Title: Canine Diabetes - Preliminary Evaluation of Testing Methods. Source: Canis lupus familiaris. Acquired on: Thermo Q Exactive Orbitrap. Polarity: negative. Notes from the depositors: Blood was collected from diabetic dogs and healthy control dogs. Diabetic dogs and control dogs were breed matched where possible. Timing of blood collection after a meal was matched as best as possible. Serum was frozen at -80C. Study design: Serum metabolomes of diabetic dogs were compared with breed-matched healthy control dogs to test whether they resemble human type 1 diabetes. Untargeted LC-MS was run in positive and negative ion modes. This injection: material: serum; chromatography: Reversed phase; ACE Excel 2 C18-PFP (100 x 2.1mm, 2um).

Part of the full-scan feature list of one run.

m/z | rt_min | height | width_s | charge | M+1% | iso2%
239.0592 | 7.62 | 6.7e5 | 2 | 1 | 16 | 33
116.9830 | 7.62 | 4.7e5 | 4 | - | - | -
132.9951 | 7.62 | 2.0e5 | 2 | - | - | -
655.2254 | 7.62 | 1.7e5 | 2 | 1 | 41 | -
665.1821 | 7.62 | 1.4e5 | 2 | 1 | 43 | -
301.0595 | 7.62 | 1.2e5 | 2 | - | - | -
279.0984 | 7.62 | 1.2e5 | 2 | 1 | 32 | -
74.0238 | 7.62 | 1.0e5 | 1 | - | - | -
82.9715 | 7.62 | 1.0e5 | 45 | - | - | -
649.2093 | 7.63 | 3.0e5 | 2 | 1 | 36 | 11
348.1302 | 7.63 | 2.4e5 | 2 | 1 | 20 | -
225.0633 | 7.63 | 1.2e5 | 3 | - | - | -
118.9987 | 7.63 | 9.9e4 | 3 | - | - | -
117.0193 | 7.63 | 9.5e4 | 4 | - | - | -
261.0411 | 7.63 | 6.8e5 | 3 | 1 | 13 | 34
200.9654 | 7.63 | 6.1e5 | 5 | 1 | 6 | -
181.0000 | 7.63 | 4.9e5 | 2 | 1 | 6 | 10
110.9699 | 7.63 | 3.2e5 | 5 | - | - | -
497.1414 | 7.63 | 3.1e5 | 3 | 1 | 29 | -
507.0976 | 7.63 | 1.0e5 | 2 | - | - | -
303.0295 | 7.63 | 8.4e4 | 2 | - | - | -
165.0193 | 7.63 | 4.9e5 | 3 | - | - | -
212.0718 | 7.63 | 3.5e5 | 1 | 1 | 16 | -
216.9812 | 7.63 | 3.2e5 | 2 | 1 | 10 | -
187.0613 | 7.63 | 1.4e5 | 3 | - | - | -
347.1100 | 7.63 | 9.9e4 | 1 | - | - | -
329.0288 | 7.63 | 8.2e4 | 4 | - | - | -
339.0573 | 7.64 | 3.3e5 | 4 | 1 | 17 | -
175.0248 | 7.64 | 2.5e5 | 2 | - | - | -
136.0402 | 7.64 | 2.3e5 | 2 | - | - | -
72.9925 | 7.64 | 2.2e5 | 23 | - | - | -
113.0243 | 7.64 | 1.4e5 | 3 | - | - | -
319.5475 | 7.64 | 1.1e5 | 2 | 2 | 24 | -
284.1249 | 7.64 | 8.8e4 | 1 | - | - | -
106.0409 | 7.64 | 3.3e5 | 109 | 1 | 8 | -
109.0407 | 7.64 | 2.2e5 | 91 | - | - | -
380.0601 | 7.64 | 1.5e5 | 2 | - | - | -
97.0041 | 7.64 | 1.3e5 | 4 | - | - | -
130.0874 | 7.64 | 1.2e5 | 2 | - | - | -
228.0882 | 7.64 | 1.1e5 | 2 | - | - | -
